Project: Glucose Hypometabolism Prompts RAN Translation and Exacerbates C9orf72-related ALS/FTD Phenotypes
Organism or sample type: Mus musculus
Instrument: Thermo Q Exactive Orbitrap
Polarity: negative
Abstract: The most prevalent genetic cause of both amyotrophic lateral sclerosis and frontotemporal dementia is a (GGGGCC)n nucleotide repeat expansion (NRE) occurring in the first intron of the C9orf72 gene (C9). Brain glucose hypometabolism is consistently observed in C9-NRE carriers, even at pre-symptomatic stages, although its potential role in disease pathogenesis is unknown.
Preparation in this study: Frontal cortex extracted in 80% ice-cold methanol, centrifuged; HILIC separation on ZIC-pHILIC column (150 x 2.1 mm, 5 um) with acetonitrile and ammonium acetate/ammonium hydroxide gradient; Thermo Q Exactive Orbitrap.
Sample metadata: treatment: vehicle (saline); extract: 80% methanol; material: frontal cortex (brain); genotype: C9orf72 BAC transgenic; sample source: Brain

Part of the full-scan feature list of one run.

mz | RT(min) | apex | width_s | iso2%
157.013 | 6.33 | 5.6e4 | 22 | -
302.143 | 6.33 | 3.7e4 | 10 | -
359.046 | 6.33 | 3.2e4 | 19 | -
533.044 | 6.33 | 2.9e4 | 18 | -
315.011 | 6.33 | 2.7e4 | 22 | -
309.047 | 6.33 | 2.6e4 | 15 | -
96.970 | 6.35 | 2.1e5 | 21 | -
98.967 | 6.35 | 6.8e4 | 18 | -
375.023 | 6.35 | 5.2e4 | 22 | -
198.954 | 6.35 | 2.4e4 | 16 | -
299.037 | 6.37 | 2.1e5 | 22 | -
321.019 | 6.37 | 8.4e4 | 12 | -
258.921 | 6.37 | 3.0e4 | 22 | -
239.016 | 6.37 | 2.1e4 | 20 | -
276.931 | 6.39 | 3.2e4 | 46 | -
148.906 | 6.41 | 7.5e4 | 10 | -
170.833 | 6.41 | 5.5e4 | 13 | -
163.007 | 6.41 | 4.5e4 | 12 | -
168.836 | 6.41 | 4.2e4 | 13 | -
172.830 | 6.41 | 3.2e4 | 11 | -
132.868 | 6.41 | 2.0e4 | 30 | -
146.908 | 6.46 | 1.8e5 | 20 | -
148.906 | 6.48 | 7.2e4 | 9 | -
381.009 | 6.48 | 3.2e4 | 31 | -
246.981 | 6.50 | 3.8e4 | 33 | -
305.023 | 6.50 | 3.4e4 | 31 | -
181.009 | 6.53 | 5.6e4 | 34 | -
193.072 | 6.53 | 3.7e4 | 13 | -
283.028 | 6.53 | 2.8e4 | 36 | -
204.970 | 6.53 | 2.7e4 | 30 | -
253.093 | 6.55 | 2.4e5 | 13 | -
399.235 | 6.55 | 2.3e4 | 13 | -
130.051 | 6.57 | 1.2e5 | 77 | -
187.108 | 6.57 | 3.8e4 | 14 | -
256.996 | 6.57 | 2.1e4 | 34 | -
162.023 | 6.59 | 9.3e4 | 12 | -
135.066 | 6.59 | 4.5e4 | 13 | -
340.924 | 6.59 | 3.5e4 | 34 | -
352.104 | 6.59 | 2.8e4 | 35 | -
263.012 | 6.59 | 2.5e4 | 31 | -
328.078 | 6.59 | 2.2e4 | 10 | -
246.074 | 6.61 | 1.9e5 | 14 | -
158.046 | 6.61 | 9.3e4 | 17 | -
141.022 | 6.61 | 3.1e4 | 40 | -
213.017 | 6.61 | 3.0e4 | 13 | -
260.059 | 6.61 | 2.6e4 | 17 | -
195.087 | 6.61 | 2.6e4 | 19 | -
249.049 | 6.61 | 2.1e4 | 12 | -
222.030 | 6.61 | 2.0e4 | 10 | -
147.045 | 6.63 | 9.3e4 | 14 | -
351.132 | 6.63 | 4.1e4 | 12 | -
338.037 | 6.66 | 4.1e4 | 17 | -
116.043 | 6.66 | 2.1e4 | 91 | -
204.064 | 6.66 | 2.0e4 | 14 | -
296.616 | 6.68 | 2.2e5 | 14 | -
223.020 | 6.68 | 9.4e4 | 34 | -
125.900 | 6.70 | 4.2e4 | 22 | -
594.241 | 6.72 | 7.3e4 | 15 | -
299.006 | 6.72 | 6.4e4 | 35 | -
208.061 | 6.72 | 2.0e4 | 17 | -
222.077 | 6.74 | 2.0e4 | 14 | -
115.051 | 6.74 | 2.0e4 | 105 | -
344.132 | 6.76 | 4.4e4 | 13 | -
103.004 | 6.76 | 2.4e4 | 23 | -
217.071 | 6.76 | 2.1e4 | 13 | -
317.148 | 6.76 | 2.0e4 | 9 | -
158.118 | 6.78 | 1.8e5 | 13 | -
202.108 | 6.78 | 1.0e5 | 11 | -
130.127 | 6.78 | 4.0e4 | 14 | -
218.139 | 6.78 | 3.6e4 | 11 | -
200.002 | 6.78 | 2.0e4 | 10 | -
208.934 | 6.80 | 1.4e5 | 24 | -
235.953 | 6.80 | 9.1e4 | 26 | -
262.129 | 6.80 | 6.7e4 | 11 | -
304.053 | 6.80 | 5.4e4 | 27 | -
170.833 | 6.80 | 4.2e4 | 24 | -
226.075 | 6.80 | 4.2e4 | 10 | -
119.038 | 6.80 | 4.2e4 | 13 | -
283.163 | 6.80 | 3.5e4 | 8 | -
168.836 | 6.80 | 3.2e4 | 26 | -
141.021 | 6.80 | 2.8e4 | 28 | -
141.011 | 6.80 | 2.8e4 | 35 | -
128.040 | 6.80 | 2.3e4 | 90 | -
212.090 | 6.82 | 1.7e5 | 10 | -
210.931 | 6.82 | 5.0e4 | 26 | -
131.084 | 6.84 | 4.4e4 | 11 | -
322.114 | 6.84 | 2.0e4 | 10 | -
130.083 | 6.87 | 6.0e4 | 10 | -
141.011 | 6.87 | 2.6e4 | 53 | -
325.107 | 6.89 | 6.2e4 | 15 | -
131.093 | 6.89 | 2.1e4 | 11 | -
470.189 | 6.89 | 2.0e4 | 7 | -
189.034 | 6.93 | 1.9e5 | 12 | -
222.044 | 6.93 | 4.4e4 | 19 | -
195.906 | 6.93 | 4.3e4 | 36 | -
381.061 | 6.93 | 2.3e4 | 9 | -
194.906 | 6.95 | 2.7e5 | 36 | -
175.061 | 6.95 | 4.5e4 | 31 | -
151.007 | 6.95 | 2.4e4 | 13 | -
188.002 | 6.97 | 2.0e5 | 12 | -
